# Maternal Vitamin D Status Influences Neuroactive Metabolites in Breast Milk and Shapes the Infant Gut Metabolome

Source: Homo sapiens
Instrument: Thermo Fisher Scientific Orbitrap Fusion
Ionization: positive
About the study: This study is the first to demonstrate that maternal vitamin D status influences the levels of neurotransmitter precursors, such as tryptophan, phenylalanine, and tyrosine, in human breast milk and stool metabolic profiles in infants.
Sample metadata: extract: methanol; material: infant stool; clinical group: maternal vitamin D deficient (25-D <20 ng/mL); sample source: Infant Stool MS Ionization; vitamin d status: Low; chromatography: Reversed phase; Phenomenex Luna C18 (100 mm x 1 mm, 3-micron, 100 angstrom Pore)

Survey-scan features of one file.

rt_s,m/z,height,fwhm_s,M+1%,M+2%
86,371.293,1.7e4,10,-,-
86,103.974,1.6e4,14,-,-
87,149.953,3.2e4,15,-,-
87,246.948,2.4e4,9,-,-
87,301.426,2.2e4,10,-,-
87,471.880,2.1e4,10,-,-
87,151.950,1.8e4,14,-,-
87,298.097,1.8e4,17,-,-
87,244.946,1.8e4,13,-,-
87,312.920,1.7e4,10,-,-
87,265.112,1.7e4,9,-,-
87,195.621,2.4e4,16,-,-
87,272.942,2.1e4,18,-,-
87,217.105,1.7e4,12,-,-
87,131.129,1.6e4,14,-,-
88,370.925,1.8e4,13,-,-
88,173.608,1.7e4,13,-,-
88,281.907,1.5e4,12,-,-
88,269.503,1.5e4,8,-,-
88,133.097,3.4e4,17,-,-
88,188.176,2.9e4,13,-,-
88,371.922,2.1e4,11,-,-
88,293.985,1.9e4,7,-,-
89,346.908,5.7e4,12,-,-
89,146.508,1.9e4,14,-,-
89,114.103,1.4e4,9,-,-
89,394.301,1.1e5,13,-,-
89,355.155,4.0e4,13,-,-
89,212.513,2.4e4,9,-,-
89,190.002,2.3e4,17,-,-
89,504.192,2.1e4,15,-,-
89,443.879,1.9e4,9,-,-
89,474.652,1.6e4,12,-,-
89,175.123,1.5e4,5,-,-
90,158.092,2.5e4,15,-,-
90,169.097,2.4e4,8,-,-
90,389.345,2.3e4,15,-,-
90,342.139,2.2e4,14,67,-
90,277.492,2.1e4,10,-,-
90,315.017,1.7e4,8,-,-
90,177.123,1.4e4,11,-,-
91,110.071,8.7e4,14,-,-
91,309.165,1.0e5,18,15,-
91,388.342,9.4e4,14,-,-
91,231.065,5.6e4,9,-,-
91,259.071,3.2e4,9,-,-
91,240.029,2.8e4,10,-,-
91,129.102,2.5e4,21,-,-
91,233.078,1.9e4,9,-,-
91,189.160,1.7e4,13,-,-
92,266.927,2.8e4,7,-,-
92,215.088,1.9e4,9,-,-
92,122.925,1.6e4,7,-,-
92,130.098,1.5e4,14,-,-
92,176.116,3.8e4,14,-,-
92,282.905,3.0e4,6,-,-
92,152.947,2.4e4,8,-,-
92,298.879,1.9e4,8,-,-
93,164.128,7.1e4,11,-,-
93,371.300,5.5e4,3,28,-
93,304.896,1.8e4,8,-,-
93,202.069,1.7e4,11,-,-
93,336.844,1.7e4,6,-,-
93,366.866,1.7e4,6,-,-
93,255.939,1.4e4,8,-,-
93,320.870,2.1e4,8,-,-
93,393.626,1.9e4,12,-,-
93,169.097,1.9e4,10,-,-
93,395.304,1.7e4,13,-,-
94,180.087,1.1e5,16,-,-
94,188.116,2.1e4,14,-,-
94,429.240,1.7e4,12,-,-
94,220.935,1.4e4,8,-,-
94,124.041,4.0e4,6,-,-
95,200.068,1.6e4,9,-,-
95,288.119,3.5e4,12,-,-
95,175.123,2.4e4,8,-,-
96,253.129,2.7e4,11,-,-
96,371.300,5.7e4,3,-,-
97,197.103,3.1e4,33,-,-
97,175.124,1.8e4,7,-,-
97,115.087,1.5e4,25,-,-
98,371.329,5.4e4,6,-,-
98,203.150,5.2e4,12,-,-
98,163.116,7.2e4,13,-,-
99,159.992,2.0e4,6,-,-
100,371.301,5.8e4,13,24,-
100,394.981,1.7e4,5,-,-
100,143.082,1.6e4,16,-,-
100,144.102,5.3e4,17,-,-
101,151.541,2.3e4,9,-,-
101,128.046,7.5e4,11,-,-
101,283.034,2.3e4,7,-,-
102,250.046,3.0e4,7,-,-
102,410.177,2.8e4,13,-,-
102,284.064,2.7e4,5,-,-
102,309.013,2.5e4,9,-,-
102,311.028,2.4e4,8,-,-
102,306.050,2.4e4,7,-,-
102,127.062,2.1e4,11,-,-
